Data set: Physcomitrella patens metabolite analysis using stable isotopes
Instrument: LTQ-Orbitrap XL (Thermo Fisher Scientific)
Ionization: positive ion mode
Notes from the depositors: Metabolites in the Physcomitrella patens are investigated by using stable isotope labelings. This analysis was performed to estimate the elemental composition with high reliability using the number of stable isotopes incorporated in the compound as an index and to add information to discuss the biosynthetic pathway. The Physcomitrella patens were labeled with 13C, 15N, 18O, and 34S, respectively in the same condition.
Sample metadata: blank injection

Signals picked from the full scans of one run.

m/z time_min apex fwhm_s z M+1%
252.972 1.04 4.3e3 65 - -
235.175 1.04 3.8e3 38 - -
158.096 1.04 3.5e3 29 - -
230.175 1.04 3.4e3 24 - -
318.907 1.08 3.3e3 41 - -
235.186 1.08 3.2e3 48 - -
578.200 1.12 3.9e3 36 - -
258.983 1.12 3.5e3 22 - -
286.238 1.12 3.1e3 17 - -
182.989 1.16 8.1e3 51 - -
210.170 1.16 4.7e3 36 - -
199.000 1.16 4.3e3 75 - -
141.961 1.16 4.2e3 24 - -
344.219 1.16 3.7e3 63 - -
277.860 1.16 3.4e3 36 - -
338.885 1.16 3.3e3 17 - -
190.967 1.20 4.2e3 124 - -
312.015 1.24 4.5e3 12 - -
202.951 1.28 3.8e3 121 - -
350.916 1.28 3.3e3 50 - -
228.986 1.32 6.2e3 10 - -
506.311 1.32 3.2e3 106 - -
141.952 1.36 7.7e3 51 - -
185.985 1.36 4.6e3 116 - -
331.916 1.36 4.3e3 61 - -
348.347 1.36 3.8e3 95 - -
445.120 1.36 3.7e3 39 - -
310.223 1.40 3.4e3 93 - -
578.269 1.44 3.9e3 41 - -
102.034 1.48 3.5e3 75 - -
376.039 1.48 3.2e3 41 - -
317.900 1.57 4.2e3 46 - -
815.215 1.57 3.1e3 17 - -
305.894 1.61 5.3e3 34 - -
578.213 1.61 3.7e3 15 - -
303.921 1.65 3.2e3 27 - -
201.984 1.65 3.1e3 36 - -
578.072 1.69 4.2e3 20 - -
352.269 1.69 3.6e3 24 - -
186.960 1.73 5.2e3 41 - -
312.016 1.73 5.2e3 32 - -
533.299 1.77 4.9e3 80 - -
523.118 1.77 4.7e3 176 - -
631.171 1.77 3.8e3 34 - -
258.206 1.81 4.0e3 146 - -
578.234 1.81 3.6e3 20 - -
201.993 1.81 3.6e3 24 - -
203.946 1.81 3.4e3 34 - -
186.981 1.81 3.1e3 17 - -
202.012 1.85 6.8e3 44 - -
347.874 1.85 3.3e3 41 - -
281.988 1.89 3.2e3 71 - -
306.999 1.93 1.4e4 271 - -
496.099 1.93 6.9e3 166 - -
154.115 1.93 6.7e3 29 - -
228.986 1.93 5.6e3 24 - -
188.620 1.93 4.3e3 46 - -
712.206 1.97 4.9e3 222 - -
371.223 1.97 4.4e3 200 - -
332.905 1.97 4.0e3 159 - -
578.083 1.97 3.5e3 19 - -
473.440 1.97 3.2e3 24 - -
254.969 2.01 4.0e3 101 - -
156.123 2.01 3.6e3 27 - -
378.358 2.01 3.5e3 52 - -
224.149 2.09 3.4e3 30 - -
307.010 2.09 3.3e3 17 - -
182.990 2.13 4.9e3 47 - -
217.957 2.17 9.6e3 37 - -
305.893 2.17 4.0e3 43 - -
506.311 2.17 3.3e3 17 - -
182.982 2.21 6.2e3 75 - -
195.083 2.21 5.7e3 25 - -
186.953 2.21 4.9e3 72 - -
154.124 2.21 4.8e3 51 - -
228.986 2.26 5.8e3 63 - -
267.981 2.26 4.6e3 43 - -
195.095 2.26 3.8e3 17 - -
364.342 2.26 3.6e3 39 - -
236.975 2.26 3.4e3 32 - -
321.167 2.26 3.2e3 61 - -
198.113 2.30 6.4e3 118 - -
578.504 2.30 4.4e3 28 - -
578.383 2.30 4.4e3 34 - -
350.916 2.30 4.3e3 34 - -
188.622 2.30 4.2e3 25 - -
194.139 2.30 3.6e3 40 - -
936.289 2.30 3.5e3 33 - -
288.181 2.30 3.3e3 148 - -
232.170 2.30 3.3e3 39 - -
186.981 2.34 4.6e3 39 - -
371.229 2.38 1.3e4 280 1 22
282.228 2.38 4.3e3 102 - -
305.895 2.38 3.4e3 13 - -
171.102 2.38 3.3e3 58 - -
346.207 2.47 4.0e3 227 - -
142.976 2.47 3.4e3 114 - -
272.222 2.47 3.2e3 33 - -
184.933 2.51 3.5e3 78 - -
578.533 2.51 3.4e3 20 - -
234.959 2.55 4.8e3 171 - -
205.086 2.59 3.2e3 28 - -
182.989 2.63 6.7e3 90 - -
262.165 2.63 6.3e3 161 - -
200.991 2.63 5.2e3 30 - -
232.974 2.63 4.1e3 43 - -
263.978 2.68 4.1e3 53 - -
279.126 2.68 4.1e3 178 - -
451.239 2.68 3.2e3 15 - -
102.034 2.72 4.2e3 83 - -
225.061 2.72 4.1e3 122 - -
230.175 2.72 3.7e3 158 - -
298.238 2.72 3.5e3 20 - -
176.922 2.72 3.3e3 23 - -
357.071 2.72 3.3e3 30 - -
348.949 2.72 3.3e3 25 - -
243.019 2.72 3.1e3 28 - -
238.165 2.76 3.9e3 122 - -
498.096 2.76 3.7e3 94 - -
454.261 2.76 3.2e3 52 - -
217.957 2.80 1.1e4 45 - -
195.084 2.80 7.2e3 43 - -
154.115 2.80 6.7e3 48 - -
395.901 2.80 4.6e3 354 - -
141.956 2.80 4.2e3 71 - -
188.619 2.80 3.3e3 66 - -
696.361 2.80 3.3e3 57 - -
452.264 2.84 1.2e4 237 - -
232.985 2.84 6.4e3 83 - -
262.178 2.84 5.6e3 65 - -
158.096 2.84 4.1e3 38 - -
209.194 2.84 3.4e3 28 - -
324.069 2.84 3.3e3 13 - -
364.342 2.84 3.2e3 23 - -
145.990 2.84 3.1e3 23 - -
751.403 2.93 4.1e3 64 - -
172.019 2.93 3.4e3 43 - -
490.233 2.93 3.2e3 23 - -
236.975 2.93 3.2e3 28 - -
244.191 2.93 3.1e3 20 - -
200.979 2.97 4.3e3 81 - -
473.440 2.97 3.9e3 30 - -
319.188 2.97 3.7e3 18 - -
232.170 2.97 3.6e3 36 - -
804.445 3.01 1.1e4 172 - -
628.195 3.01 3.7e3 210 - -
606.149 3.06 4.1e3 194 - -
354.874 3.06 3.3e3 25 - -
217.957 3.10 1.1e4 25 - -
332.887 3.10 3.6e3 23 - -
128.107 3.10 3.2e3 43 - -
376.379 3.14 4.9e3 473 - -
506.311 3.14 3.4e3 35 - -
714.202 3.14 3.3e3 15 - -
232.987 3.14 3.2e3 10 - -
189.090 3.18 1.8e4 125 - -
198.108 3.18 5.5e3 51 - -
200.991 3.18 4.1e3 51 - -
350.916 3.18 3.9e3 248 - -
268.212 3.18 3.2e3 38 - -
188.634 3.18 3.2e3 81 - -
252.972 3.22 4.5e3 327 - -
336.039 3.22 4.0e3 206 - -
234.947 3.27 9.1e3 150 - -
469.080 3.27 6.4e3 215 - -
262.166 3.27 6.2e3 61 - -
154.115 3.27 5.6e3 33 - -
318.228 3.27 3.8e3 119 - -
695.391 3.31 9.5e3 162 - -
171.993 3.31 5.8e3 25 - -
262.179 3.31 4.8e3 96 - -
186.953 3.31 3.4e3 51 - -
329.005 3.31 3.2e3 48 - -
344.204 3.31 3.2e3 28 - -
903.291 3.31 3.2e3 18 - -
804.415 3.35 3.4e3 82 - -
353.029 3.35 3.2e3 18 - -
195.084 3.39 7.6e3 38 - -
506.279 3.39 4.1e3 311 - -
272.186 3.39 4.0e3 302 - -
685.187 3.44 8.3e3 431 - -
471.077 3.44 6.5e3 222 - -
198.108 3.44 6.1e3 71 - -
157.122 3.44 4.4e3 28 - -
188.616 3.44 3.8e3 340 - -
278.233 3.44 3.8e3 130 - -
490.233 3.44 3.4e3 56 - -
213.149 3.44 3.1e3 20 - -
372.066 3.48 5.3e3 483 - -
232.973 3.48 5.1e3 61 - -
578.038 3.48 5.0e3 15 - -
578.077 3.48 4.4e3 20 - -
445.120 3.48 4.3e3 224 - -
694.366 3.52 3.9e3 28 - -
244.191 3.52 3.6e3 31 - -
298.238 3.52 3.1e3 20 - -
725.377 3.52 3.1e3 10 - -
577.133 3.56 1.0e4 244 - -
749.407 3.56 6.0e3 195 - -
453.235 3.56 5.8e3 20 - -
